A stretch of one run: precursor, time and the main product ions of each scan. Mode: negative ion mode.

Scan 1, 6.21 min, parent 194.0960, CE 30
                 Mass    Relative intensity
               79.956                   100
               80.964                     7
              106.980                    18

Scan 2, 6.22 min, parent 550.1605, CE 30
                 Mass    Relative intensity
               79.956                     2
              194.007                     1
              194.049                   100

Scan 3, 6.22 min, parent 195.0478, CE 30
                 Mass    Relative intensity
               79.956                     8
               80.955                     1
              106.980                     1
              195.052                   100

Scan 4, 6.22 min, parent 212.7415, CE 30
                 Mass    Relative intensity
               63.961                    46
               64.969                    72
              147.101                    20
              149.116                   100

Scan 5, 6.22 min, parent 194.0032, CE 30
                 Mass    Relative intensity
               79.956                   100
               80.964                     6
              106.980                    16
              194.007                    11

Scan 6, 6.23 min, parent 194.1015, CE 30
                 Mass    Relative intensity
               79.956                   100
               80.964                     6
              106.980                    16

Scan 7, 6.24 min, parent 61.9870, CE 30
                 Mass    Relative intensity
               61.987                   100

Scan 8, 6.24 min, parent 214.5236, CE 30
                 Mass    Relative intensity
               66.965                    79
              124.876                    58
              148.113                   100

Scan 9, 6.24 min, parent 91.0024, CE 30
                 Mass    Relative intensity
               69.298                    92
               74.030                   100

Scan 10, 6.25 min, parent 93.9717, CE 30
                 Mass    Relative intensity
               50.325                    56
               63.781                    67
               72.573                    57
               93.972                   100

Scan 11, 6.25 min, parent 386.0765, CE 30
                 Mass    Relative intensity
               79.956                     1
              194.049                   100

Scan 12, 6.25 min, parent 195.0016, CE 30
                 Mass    Relative intensity
               79.956                   100
               80.955                    10
              106.979                    11

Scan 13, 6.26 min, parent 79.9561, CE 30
                 Mass    Relative intensity
               54.015                     2
               54.307                     2
               79.956                   100

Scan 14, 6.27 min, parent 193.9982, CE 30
                 Mass    Relative intensity
               79.956                   100
               80.964                     6
              106.980                    17

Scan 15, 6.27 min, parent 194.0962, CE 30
                 Mass    Relative intensity
               79.956                   100
               80.964                     6
              106.980                    15

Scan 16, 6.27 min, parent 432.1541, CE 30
                 Mass    Relative intensity
               79.956                     3
              194.049                   100

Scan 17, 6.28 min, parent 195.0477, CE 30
                 Mass    Relative intensity
               79.956                     7
               80.955                     1
              106.980                     1
              195.052                   100

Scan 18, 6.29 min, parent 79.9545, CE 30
                 Mass    Relative intensity
               64.681                     1
               73.818                     1
               76.320                     2
               79.956                   100

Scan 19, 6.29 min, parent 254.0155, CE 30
                 Mass    Relative intensity
               61.987                   100

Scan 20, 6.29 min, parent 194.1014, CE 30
                 Mass    Relative intensity
               79.956                   100
               80.964                     7
              106.980                    14

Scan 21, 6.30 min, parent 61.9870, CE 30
                 Mass    Relative intensity
               61.987                   100

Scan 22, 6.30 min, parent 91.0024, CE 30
                 Mass    Relative intensity
               53.213                    77
               60.287                    79
               65.131                    67
               66.201                   100
               68.383                    79
               79.134                    77

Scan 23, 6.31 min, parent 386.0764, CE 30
                 Mass    Relative intensity
               79.956                     1
              194.049                   100
              212.824                     1

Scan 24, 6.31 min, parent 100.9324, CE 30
                 Mass    Relative intensity
               99.925                    57
              100.932                   100

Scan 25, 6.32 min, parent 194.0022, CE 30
                 Mass    Relative intensity
               79.956                   100
              106.980                    19

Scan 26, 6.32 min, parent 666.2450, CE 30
                 Mass    Relative intensity
               79.956                     2
              194.049                   100
              212.870                     1

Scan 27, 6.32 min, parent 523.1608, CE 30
                 Mass    Relative intensity
               79.956                     2
              194.049                   100

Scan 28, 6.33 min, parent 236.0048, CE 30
                 Mass    Relative intensity
               61.987                   100
              120.044                     3
              142.998                     9

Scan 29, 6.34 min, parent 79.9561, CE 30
                 Mass    Relative intensity
               58.942                     3
               62.910                     3
               79.956                   100

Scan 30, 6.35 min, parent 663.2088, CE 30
                 Mass    Relative intensity
               79.956                     1
              194.049                   100
              194.091                     1

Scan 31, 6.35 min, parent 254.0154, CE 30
                 Mass    Relative intensity
               61.987                   100

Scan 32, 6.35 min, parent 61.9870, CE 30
                 Mass    Relative intensity
               61.987                   100

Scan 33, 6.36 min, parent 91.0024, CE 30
                 Mass    Relative intensity
               57.904                    81
               59.429                    92
               71.456                   100

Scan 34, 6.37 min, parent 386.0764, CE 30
                 Mass    Relative intensity
               79.956                     2
              194.049                   100

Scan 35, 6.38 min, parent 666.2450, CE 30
                 Mass    Relative intensity
               79.956                     1
              194.049                   100
              194.091                     1

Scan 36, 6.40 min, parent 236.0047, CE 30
                 Mass    Relative intensity
               61.987                   100
              142.998                    11

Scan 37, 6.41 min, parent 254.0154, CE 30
                 Mass    Relative intensity
               61.987                   100

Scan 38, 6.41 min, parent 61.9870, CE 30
                 Mass    Relative intensity
               61.987                   100

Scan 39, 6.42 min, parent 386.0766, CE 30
                 Mass    Relative intensity
               79.956                     1
              194.049                   100

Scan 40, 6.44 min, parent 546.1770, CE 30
                 Mass    Relative intensity
               79.956                     2
              194.006                     1
              194.049                   100

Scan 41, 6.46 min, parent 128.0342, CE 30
                 Mass    Relative intensity
               82.029                     1
              128.034                   100

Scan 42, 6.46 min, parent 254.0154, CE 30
                 Mass    Relative intensity
               61.987                   100
              142.998                     1

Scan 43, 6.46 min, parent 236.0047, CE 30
                 Mass    Relative intensity
               61.987                   100
              142.998                     9

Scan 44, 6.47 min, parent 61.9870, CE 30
                 Mass    Relative intensity
               61.987                   100

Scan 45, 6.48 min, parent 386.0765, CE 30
                 Mass    Relative intensity
               79.957                     1
              194.049                   100

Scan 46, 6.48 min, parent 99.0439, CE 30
                 Mass    Relative intensity
               67.914                     4
               71.013                   100
               78.965                     4
               99.044                     9

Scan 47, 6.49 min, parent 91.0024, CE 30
                 Mass    Relative intensity
               50.490                    80
               51.358                    83
               61.046                    94
               66.682                    91
               71.551                   100
               89.177                   100

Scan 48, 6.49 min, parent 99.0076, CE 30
                 Mass    Relative intensity
               71.013                   100
               78.964                     8
               99.007                     8

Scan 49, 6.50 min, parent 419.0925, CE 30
                 Mass    Relative intensity
              157.040                     3
              215.028                   100
              215.897                     1
              419.091                     5

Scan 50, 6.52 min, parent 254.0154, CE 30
                 Mass    Relative intensity
               61.987                   100

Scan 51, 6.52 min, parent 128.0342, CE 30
                 Mass    Relative intensity
               82.028                     2
              128.034                   100

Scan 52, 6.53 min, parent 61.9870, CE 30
                 Mass    Relative intensity
               61.987                   100

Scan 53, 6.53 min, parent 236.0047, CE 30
                 Mass    Relative intensity
               61.987                   100
              142.998                    10
              173.009                     1

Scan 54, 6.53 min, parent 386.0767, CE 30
                 Mass    Relative intensity
              194.049                   100
              217.706                     2

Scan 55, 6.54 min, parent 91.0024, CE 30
                 Mass    Relative intensity
               81.389                    95
               88.125                   100

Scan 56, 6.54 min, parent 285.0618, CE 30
                 Mass    Relative intensity
              109.028                    24
              152.011                    10
              153.018                   100
              153.049                     1
              285.062                    91

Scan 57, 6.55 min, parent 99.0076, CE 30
                 Mass    Relative intensity
               71.013                   100
               78.964                     5
               99.008                    13

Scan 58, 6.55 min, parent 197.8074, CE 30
                 Mass    Relative intensity
              160.841                    35
              162.805                     1
              162.838                    94
              197.807                   100

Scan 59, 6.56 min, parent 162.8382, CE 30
                 Mass    Relative intensity
               57.033                     1
               99.044                     1
              119.049                     1
              162.838                   100

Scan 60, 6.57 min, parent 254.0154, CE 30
                 Mass    Relative intensity
               61.987                   100
              217.850                    12

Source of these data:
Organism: Arabidopsis thaliana
Acquired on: Thermo Q Exactive HF hybrid Orbitrap
Method: HILIC amide, negative mode
Material: plant tissue
Project: Arabidopsis Nit1 knockout metabolomics
Accession: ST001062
